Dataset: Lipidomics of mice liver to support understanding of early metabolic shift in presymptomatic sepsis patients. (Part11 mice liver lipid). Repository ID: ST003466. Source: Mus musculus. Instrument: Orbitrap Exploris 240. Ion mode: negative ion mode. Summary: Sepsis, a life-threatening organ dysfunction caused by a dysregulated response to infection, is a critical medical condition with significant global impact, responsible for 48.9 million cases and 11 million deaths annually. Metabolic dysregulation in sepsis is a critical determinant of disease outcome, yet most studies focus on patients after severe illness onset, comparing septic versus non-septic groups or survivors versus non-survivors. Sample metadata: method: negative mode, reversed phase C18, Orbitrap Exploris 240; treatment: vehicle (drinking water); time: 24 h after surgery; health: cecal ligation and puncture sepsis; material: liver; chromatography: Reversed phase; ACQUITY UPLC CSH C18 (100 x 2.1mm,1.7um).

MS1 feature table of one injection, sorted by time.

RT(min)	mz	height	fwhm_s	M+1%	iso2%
4.75	828.196	1.6e5	5	-	-
4.75	554.869	1.3e5	5	-	-
4.75	424.911	1.2e5	13	-	-
4.75	514.892	1.1e5	3	-	-
4.75	378.857	1.1e5	6	-	-
4.75	966.190	1.0e5	7	87	-
4.75	446.845	1.0e5	11	-	-
4.76	871.184	3.9e5	5	56	-
4.76	845.164	3.7e5	6	81	104
4.76	918.168	3.6e5	6	64	37
4.76	918.032	2.9e5	8	75	-
4.76	683.437	2.8e5	5	-	-
4.76	297.047	2.6e5	5	-	-
4.76	889.172	1.9e5	5	-	-
4.76	857.117	1.8e5	3	-	-
4.76	706.820	1.4e5	7	-	-
4.76	227.492	1.4e5	5	-	-
4.76	1029.120	1.1e5	7	-	-
4.76	887.210	8.9e4	6	-	-
4.77	576.863	2.1e5	15	-	-
4.77	943.068	2.0e5	7	-	-
4.77	644.850	1.3e5	7	-	-
4.77	232.915	1.0e5	29	-	-
4.78	920.028	4.7e5	8	65	-
4.78	906.062	3.0e5	8	-	-
4.78	942.146	2.5e5	7	-	-
4.78	944.065	2.1e5	7	-	-
4.78	880.060	1.8e5	7	-	-
4.78	638.834	1.4e5	60	-	-
4.78	430.860	1.3e5	8	-	-
4.78	917.082	1.1e5	5	-	-
4.78	316.887	1.1e5	13	-	-
4.79	907.060	2.9e5	8	64	41
4.80	944.145	8.6e4	3	-	-
4.81	857.518	1.6e5	5	46	-
4.81	618.477	1.4e5	5	49	-
4.85	819.518	4.3e5	5	47	15
4.85	695.130	1.2e5	5	66	47
4.90	905.980	1.1e5	5	-	-
4.91	916.007	4.2e5	5	67	46
4.91	914.009	3.4e5	5	77	-
4.91	877.114	2.7e5	5	72	77
4.91	779.115	2.0e5	5	69	87
4.91	924.038	1.8e5	5	59	79
4.91	857.131	1.6e5	5	75	58
4.91	906.981	1.1e5	5	57	32
4.91	806.134	8.1e4	5	-	-
4.91	903.980	7.7e4	5	70	-
4.92	799.140	8.4e4	6	70	60
4.92	919.165	7.8e4	5	-	-
5.00	798.529	2.1e5	7	55	17
5.03	784.492	1.5e5	6	50	16
5.06	848.544	1.8e5	8	60	17
5.11	588.466	3.0e5	5	44	10
5.11	816.539	1.2e5	7	59	-
5.13	795.518	1.1e5	6	46	-
5.15	714.054	4.4e5	5	65	73
5.15	667.135	4.1e5	5	59	39
5.15	709.181	9.3e4	5	56	42
5.15	695.995	8.4e4	5	54	52
5.16	704.026	4.8e5	5	55	99
5.16	708.021	2.3e5	5	42	17
5.16	822.529	1.9e5	6	56	-
5.16	724.082	1.3e5	5	52	44
5.16	728.107	9.7e4	5	57	83
5.16	764.037	8.4e4	5	58	79
5.17	409.311	1.3e5	5	33	-
5.18	769.502	4.1e5	6	44	-
5.18	881.518	3.3e5	5	56	18
5.24	207.837	3.1e5	42	-	-
5.24	205.840	3.0e5	40	-	-
5.24	954.501	1.0e5	7	-	-
5.24	829.115	9.1e4	4	52	-
5.24	827.552	7.5e4	4	-	-
5.24	221.889	7.5e4	11	-	-
5.26	892.531	2.4e5	7	50	-
5.26	755.114	1.0e5	5	49	50
5.26	1022.487	9.7e4	5	-	-
5.26	303.939	7.9e4	8	-	-
5.26	219.892	7.4e4	8	-	-
5.27	681.421	1.4e5	6	-	-
5.27	456.862	7.5e4	43	-	-
5.28	872.000	2.7e5	5	47	30
5.28	831.112	2.7e5	5	63	73
5.28	203.087	2.5e5	6	-	-
5.28	834.035	1.6e5	5	-	-
5.28	201.071	1.3e5	6	-	-
5.28	799.141	9.3e4	7	56	-
5.29	868.003	4.7e5	5	61	104
5.29	789.144	2.7e5	5	66	57
5.29	802.121	2.7e5	6	75	62
5.29	888.061	2.1e5	6	68	76
5.29	815.139	1.6e5	5	57	39
5.29	835.032	1.5e5	5	56	57
5.29	203.074	1.3e5	7	-	-
5.29	588.466	1.2e5	6	-	-
5.29	955.505	8.1e4	7	-	-
5.29	653.088	7.7e4	6	-	-
5.30	632.492	2.2e5	5	46	-
5.30	833.035	1.8e5	5	-	-
5.30	909.089	8.0e4	5	-	-
5.30	903.117	7.5e4	6	80	-
5.32	958.437	1.2e5	5	-	-
5.32	745.549	8.6e4	6	56	-
5.33	828.479	2.2e5	6	58	-
5.33	890.449	1.8e5	5	52	-
5.33	896.466	9.2e4	5	61	-
5.35	916.530	1.1e5	6	62	-
5.38	898.559	2.5e5	6	56	20
5.40	832.099	2.0e5	6	61	71
5.40	1007.148	1.2e5	5	98	-
5.40	760.492	9.8e4	7	46	-
5.40	956.151	9.2e4	5	81	84
5.41	822.070	3.5e5	6	63	105
5.41	893.155	3.4e5	5	80	74
5.41	1009.128	1.5e5	6	85	79
5.41	785.179	1.3e5	5	68	60
5.41	931.130	1.1e5	6	66	53
5.41	803.105	1.0e5	6	-	-
5.41	812.042	9.9e4	5	-	-
5.41	929.132	9.6e4	5	93	-
5.42	826.066	1.8e5	6	42	19
5.42	814.040	1.3e5	6	53	71
5.45	832.513	1.3e5	8	53	-
5.49	221.842	3.1e5	78	-	-
5.52	987.476	3.6e5	6	48	15
5.52	1055.463	2.0e5	6	59	27
5.52	955.485	1.2e5	5	48	-
5.52	734.477	1.0e5	6	53	-
5.52	1123.448	8.6e4	6	57	-
5.52	977.462	8.2e4	5	-	-
5.53	857.132	4.8e5	5	74	-
5.53	779.115	3.2e5	5	78	102
5.53	806.135	2.9e5	5	72	59
5.53	993.493	2.1e5	5	46	23
5.53	915.477	1.3e5	5	39	45
5.53	973.487	1.2e5	6	56	-
5.53	789.144	8.0e4	6	78	70
5.54	878.032	3.7e5	6	88	92
5.54	870.001	2.0e5	4	43	37
5.54	888.061	1.5e5	5	-	-
5.54	889.061	1.3e5	5	70	44
5.54	868.003	1.2e5	6	76	-
5.54	798.528	1.1e5	7	44	-
5.55	831.113	8.1e4	5	71	-
5.62	736.492	5.0e5	7	46	14
5.66	1009.127	2.8e5	6	74	76
5.66	1004.520	1.6e5	7	63	29
5.66	956.152	1.4e5	5	78	68
5.66	1010.535	1.1e5	7	51	-
5.66	929.132	9.8e4	6	-	-
5.66	1030.047	8.3e4	6	-	-
5.67	219.845	4.9e5	77	-	-
5.67	893.155	4.8e5	6	81	67
5.67	942.547	3.4e5	7	61	19
5.67	1007.148	2.0e5	6	80	-
5.67	818.555	1.4e5	5	62	-
5.67	805.104	1.1e5	5	-	-
5.67	1072.506	1.1e5	7	71	-
5.67	931.130	1.1e5	6	-	-
5.67	1140.493	9.1e4	6	-	-
5.67	274.960	7.9e4	10	-	-
5.68	1013.491	1.8e5	7	60	17
5.68	804.478	1.2e5	9	51	-
5.68	864.531	1.1e5	7	54	46
5.69	951.521	2.8e5	7	55	18
5.69	1081.478	1.0e5	7	61	-
5.70	828.479	1.7e5	6	47	21
5.70	1019.507	1.1e5	7	58	-
5.70	745.138	1.0e5	5	-	-
5.70	963.477	9.2e4	6	68	-
5.70	866.449	8.8e4	8	58	-
5.72	255.822	1.6e5	48	-	-
5.72	492.109	1.0e5	30	-	-
5.73	901.505	1.7e5	7	51	-
5.73	857.131	1.3e5	7	69	-
5.73	859.106	1.2e5	5	83	-
5.73	810.508	1.1e5	6	52	-
5.73	890.449	9.6e4	7	49	-
5.74	789.144	8.0e4	5	76	66
5.75	829.115	3.9e5	5	66	53
5.75	848.039	7.5e4	6	60	-
5.76	863.162	1.1e5	7	75	61
5.77	842.515	7.6e4	7	-	-
5.79	848.544	4.1e5	7	50	20
5.80	1007.148	1.6e5	9	86	-
5.80	929.132	1.1e5	9	-	-
5.81	1009.124	4.8e5	7	79	77
5.81	931.130	1.2e5	7	67	66
5.81	956.150	1.2e5	7	-	-
5.81	930.133	1.1e5	7	-	-
5.83	803.105	2.4e5	7	63	54
5.84	215.868	4.8e5	3	-	-
5.84	231.932	3.8e5	3	-	-
5.84	217.865	2.7e5	3	-	-
5.84	241.946	2.6e5	5	-	-
5.84	1028.050	2.6e5	3	84	101
5.84	229.920	2.5e5	3	-	-
5.84	1038.078	2.1e5	3	84	77
5.84	788.073	1.6e5	3	67	65
5.84	231.918	1.6e5	3	-	-
5.84	778.044	1.3e5	6	70	94
5.84	361.889	1.1e5	3	-	-
5.84	313.968	1.1e5	3	-	-
5.84	307.936	1.0e5	3	-	-
5.84	1018.018	8.6e4	4	61	97
5.84	225.798	7.9e4	4	-	-
5.84	252.927	7.4e4	3	-	-
5.85	733.550	1.8e5	8	41	14
5.85	808.513	1.4e5	11	45	-
5.87	769.148	4.0e5	7	63	45
5.89	927.522	1.0e5	7	60	-
5.92	884.538	2.1e5	8	29	-
5.92	873.159	1.2e5	10	-	-
5.92	229.874	1.1e5	18	-	-
5.93	836.544	2.6e5	7	62	-
5.93	758.498	1.1e5	7	44	-
5.93	804.118	7.6e4	5	61	-
5.95	878.032	4.0e5	6	78	89
5.95	254.957	1.3e5	18	-	-
5.95	888.061	9.7e4	7	79	72
5.95	817.533	9.0e4	11	-	-
5.96	870.002	3.4e5	6	59	43
5.96	930.502	2.9e5	15	52	24
5.96	868.003	2.8e5	6	76	-
5.96	909.089	1.3e5	5	52	38
5.96	858.503	1.1e5	15	-	-
5.96	832.113	9.7e4	6	-	-
5.96	1060.461	7.7e4	7	51	-
5.97	806.135	4.1e5	7	77	52
5.97	936.518	1.9e5	12	61	-
5.97	204.974	1.8e5	78	-	-
5.97	831.113	1.1e5	7	-	-
5.97	905.116	8.4e4	7	67	54
5.98	341.049	4.5e5	80	-	-
5.98	257.819	1.5e5	76	-	-
5.98	802.122	1.3e5	7	-	-
5.98	833.110	1.3e5	5	-	-
5.98	852.507	1.2e5	7	54	-
5.98	1066.478	1.0e5	7	-	-
5.98	1128.448	8.5e4	7	45	-
5.99	998.489	2.1e5	7	56	-
5.99	790.515	1.9e5	14	-	-
6.00	869.535	3.1e5	15	-	-
6.00	792.515	8.1e4	7	54	-
6.03	212.911	1.6e5	3	-	-
6.03	261.892	1.5e5	26	-	-
6.03	209.834	1.3e5	7	-	-
6.03	239.949	1.2e5	5	-	-
6.04	916.466	2.2e5	7	56	-
6.04	494.106	1.4e5	7	-	-
6.04	502.137	1.4e5	28	31	73
6.04	263.889	1.0e5	48	-	-
6.04	377.273	9.8e4	65	-	-
6.04	308.907	9.3e4	77	-	-
6.05	346.018	4.0e5	12	16	-
6.05	854.495	3.7e5	6	59	18
6.05	980.517	2.1e5	7	49	-
6.05	252.997	2.1e5	12	-	-
6.05	607.328	2.0e5	12	-	-
6.05	984.452	1.7e5	8	-	-
6.05	922.482	1.3e5	7	54	-
6.05	313.054	8.7e4	43	-	-
6.05	491.359	7.4e4	33	-	-
6.07	883.534	4.6e5	8	58	-
6.07	746.168	3.8e5	5	-	-
6.07	918.547	3.3e5	8	61	-
6.07	719.149	3.3e5	6	-	-
6.07	747.169	3.1e5	4	64	46
6.07	892.531	2.6e5	8	50	-
6.07	721.146	2.5e5	6	60	30
6.07	228.960	1.7e5	79	-	-
6.07	864.070	1.6e5	5	62	65
6.07	856.040	1.5e5	5	49	-
6.07	818.153	1.4e5	5	72	-
6.07	954.502	1.3e5	5	-	-
6.07	986.533	1.1e5	5	67	-
6.07	602.482	1.0e5	5	-	-
6.07	870.538	1.0e5	12	-	-
6.07	465.247	9.4e4	10	-	-
6.07	960.519	9.1e4	5	-	-
6.07	829.566	8.7e4	3	-	-
6.07	257.954	8.7e4	2	-	-
6.07	1049.508	8.5e4	4	-	-
6.08	720.149	2.7e5	5	-	-
6.08	777.507	2.6e5	8	44	-
6.08	594.123	1.7e5	4	-	-
6.08	817.151	1.6e5	5	-	-
6.08	271.007	1.5e5	16	-	-
6.08	840.530	1.4e5	5	60	-
6.09	203.087	4.1e5	9	-	-
6.09	854.042	1.3e5	5	-	-
6.09	683.172	9.7e4	4	-	-
6.10	1028.113	1.2e5	10	-	-
6.10	828.562	1.1e5	6	-	-
6.11	1017.085	2.8e5	8	-	-
6.11	1016.166	2.5e5	9	-	-
6.11	593.122	2.1e5	6	-	-
6.11	954.077	1.4e5	8	-	-
6.11	862.559	1.2e5	8	64	-
6.11	1005.094	1.2e5	10	-	-
6.11	706.820	1.0e5	9	-	-
6.11	791.519	1.0e5	14	-	-
6.11	1022.489	1.0e5	9	-	-
6.11	1004.090	8.2e4	8	-	-
6.12	920.184	2.9e5	8	-	-
6.12	989.208	2.6e5	6	68	-
6.12	1019.084	2.4e5	8	68	-
6.12	820.512	1.8e5	6	65	-
6.12	913.191	1.5e5	5	-	-
6.12	1040.208	1.2e5	6	-	-
6.12	1002.090	1.1e5	8	-	-
6.12	808.511	7.7e4	6	-	-
6.13	225.025	4.6e5	5	-	-
6.13	387.097	3.8e5	7	-	-
6.13	992.187	3.4e5	8	86	-
6.13	201.071	2.1e5	6	-	-
6.13	989.108	1.4e5	8	76	-
6.13	965.110	1.2e5	6	-	-
6.13	939.155	1.2e5	8	82	-
6.13	227.493	1.2e5	4	-	-
6.13	1105.143	1.1e5	7	-	-
6.13	804.478	9.2e4	7	-	-
6.13	644.850	8.9e4	10	-	-
6.14	921.181	3.9e5	8	92	58
6.14	859.533	2.4e5	6	53	-
6.14	972.098	2.0e5	8	78	-
6.14	963.192	1.9e5	6	75	69
6.14	921.106	1.9e5	5	61	91
6.14	961.229	1.5e5	7	-	-
6.14	902.216	1.5e5	5	-	-
6.14	1026.115	1.2e5	8	-	-
6.14	378.858	1.0e5	14	-	-
6.14	389.094	1.0e5	5	-	-
6.14	995.180	7.9e4	7	-	-
6.15	297.047	4.4e5	6	24	-
6.15	919.183	3.6e5	8	-	-
6.15	1015.165	3.5e5	7	-	-
6.15	993.050	2.1e5	7	-	-
6.15	203.074	2.1e5	7	-	-
6.15	911.194	1.6e5	5	81	-
6.15	1027.115	1.4e5	6	-	-
6.15	1003.089	1.2e5	6	-	-
6.15	1039.207	1.1e5	8	-	-
6.15	803.106	8.8e4	3	-	-
6.16	745.502	4.5e5	5	38	-
6.16	991.187	3.0e5	8	-	-
6.16	1016.086	2.8e5	8	-	-
6.16	960.146	2.6e5	7	88	59
6.16	893.153	2.1e5	5	-	-
6.16	894.154	2.0e5	5	66	-
6.16	1017.164	2.0e5	9	56	-
6.16	368.889	1.4e5	7	-	-
6.16	388.097	1.1e5	5	-	-
6.16	1103.142	9.8e4	6	-	-
6.17	981.077	3.4e5	8	52	40
6.17	1018.083	2.7e5	8	-	-
6.17	876.575	1.8e5	7	-	-
6.17	994.185	1.3e5	8	-	-
6.17	932.134	1.2e5	5	-	-
6.17	424.911	9.3e4	6	-	-
6.17	227.495	8.9e4	8	-	-
6.17	322.887	8.5e4	16	-	-
6.17	486.881	8.2e4	5	-	-
6.19	994.047	3.7e5	8	80	66
6.19	979.078	2.8e5	8	72	-
6.19	992.050	2.2e5	7	-	-
6.19	955.079	1.4e5	4	-	-
6.19	998.046	1.0e5	8	-	-
6.19	991.109	9.0e4	8	-	-
6.19	998.489	9.0e4	9	-	-
6.19	259.934	8.0e4	9	-	-
6.21	828.480	9.5e4	9	-	-
6.25	300.902	7.6e4	7	-	-
6.27	769.148	1.8e5	5	46	-
6.28	808.512	2.2e5	5	53	-
6.28	849.123	1.8e5	6	77	65
6.28	816.070	1.0e5	5	-	-
6.28	962.474	9.3e4	9	-	-
6.29	771.146	3.6e5	5	54	62
6.29	743.155	1.9e5	5	70	27
6.29	742.155	1.9e5	6	-	-
6.29	813.193	1.4e5	5	61	-
6.29	870.046	9.3e4	5	56	-
6.29	608.330	7.5e4	14	-	-
6.31	816.531	5.0e5	7	55	48
6.31	611.132	5.0e5	5	56	35
6.31	756.175	2.6e5	5	62	-
6.31	946.492	2.1e5	8	-	-
6.31	768.188	2.0e5	6	58	58
6.31	201.071	1.9e5	5	-	-
6.31	1154.462	1.9e5	7	43	-
6.31	773.069	1.7e5	5	62	100
6.31	978.506	1.6e5	7	64	-
6.31	844.552	1.2e5	7	-	-
6.31	868.048	1.1e5	6	-	-
6.31	843.152	9.8e4	6	69	82
6.31	1030.458	9.5e4	5	-	-
6.31	1017.484	8.8e4	7	-	-
6.32	878.521	3.0e5	7	55	-
